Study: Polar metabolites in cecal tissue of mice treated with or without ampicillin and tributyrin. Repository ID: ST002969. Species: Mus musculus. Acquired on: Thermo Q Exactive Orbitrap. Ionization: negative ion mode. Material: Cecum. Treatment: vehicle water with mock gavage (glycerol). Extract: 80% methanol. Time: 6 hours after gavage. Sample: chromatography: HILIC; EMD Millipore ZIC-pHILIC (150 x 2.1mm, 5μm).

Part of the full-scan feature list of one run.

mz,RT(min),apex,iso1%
563.268,4.84,2.3e5,38
554.346,4.84,2.2e5,27
485.327,4.84,2.0e5,32
565.284,4.84,1.8e5,31
631.349,4.84,1.7e5,55
554.311,4.84,1.5e5,28
479.149,4.84,1.5e5,-
629.417,4.84,1.5e5,36
501.321,4.84,1.4e5,29
526.351,4.84,1.4e5,19
805.505,4.84,1.3e5,-
526.315,4.84,1.2e5,30
806.499,4.84,1.1e5,-
503.338,4.84,1.1e5,31
506.325,4.84,1.1e5,37
504.309,4.84,1.0e5,36
489.324,4.84,1.0e5,-
464.279,4.84,1.0e5,32
781.504,4.84,9.8e4,-
449.292,4.84,8.4e4,-
561.310,4.84,8.2e4,-
455.247,4.84,7.8e4,-
468.249,4.84,7.1e4,-
678.399,4.84,6.7e4,-
547.295,4.84,6.7e4,-
445.190,4.84,6.6e4,-
552.368,4.84,6.5e4,-
511.274,4.84,6.4e4,-
562.315,4.84,6.3e4,-
552.332,4.84,5.9e4,-
490.329,4.84,5.8e4,-
479.336,4.84,5.4e4,-
461.250,4.84,5.1e4,-
542.311,4.84,5.0e4,-
645.328,4.84,4.9e4,-
518.323,4.84,4.6e4,-
443.317,4.84,4.5e4,-
548.263,4.84,4.3e4,-
510.253,4.84,4.1e4,-
586.315,4.84,4.1e4,-
822.527,4.84,3.8e4,-
493.316,4.84,3.8e4,-
578.309,4.84,3.6e4,-
450.094,4.84,3.4e4,-
467.281,4.84,3.0e4,-
173.009,4.86,3.1e5,-
164.035,4.86,3.0e5,-
205.035,4.86,3.0e5,-
311.223,4.86,2.1e5,-
59.014,4.86,2.1e5,-
83.014,4.86,2.1e5,-
57.034,4.86,1.8e5,-
171.103,4.86,1.8e5,-
262.095,4.86,1.7e5,-
267.133,4.86,1.6e5,-
115.040,4.86,1.6e5,-
110.025,4.86,1.4e5,-
211.134,4.86,1.4e5,-
143.071,4.86,1.3e5,-
409.060,4.86,1.3e5,-
243.124,4.86,1.3e5,-
436.283,4.86,1.2e5,-
343.212,4.86,1.2e5,-
239.140,4.86,1.2e5,-
282.138,4.86,1.2e5,-
151.040,4.86,1.1e5,-
189.113,4.86,1.1e5,-
125.061,4.86,1.0e5,-
329.103,4.86,9.3e4,-
173.118,4.86,9.2e4,-
316.117,4.86,8.8e4,-
213.077,4.86,8.3e4,-
323.125,4.86,7.8e4,-
187.098,4.86,7.6e4,-
199.061,4.86,7.5e4,-
165.056,4.86,7.5e4,-
187.134,4.86,7.4e4,-
138.020,4.86,7.0e4,-
217.108,4.86,6.9e4,-
245.103,4.86,6.8e4,-
359.190,4.86,6.4e4,-
113.061,4.86,6.4e4,-
227.092,4.86,6.1e4,-
369.228,4.86,6.1e4,-
333.207,4.86,5.8e4,-
169.051,4.86,5.5e4,-
140.072,4.86,5.5e4,-
275.149,4.86,5.3e4,-
119.036,4.86,4.7e4,-
80.965,4.86,4.4e4,-
207.051,4.86,4.3e4,-
185.046,4.86,4.2e4,-
169.087,4.86,3.9e4,-
215.056,4.86,3.7e4,-
203.129,4.86,3.6e4,-
183.103,4.86,3.4e4,-
97.030,4.86,3.3e4,-
141.056,4.86,2.8e4,-
797.558,4.87,3.0e5,50
473.328,4.87,2.9e5,26
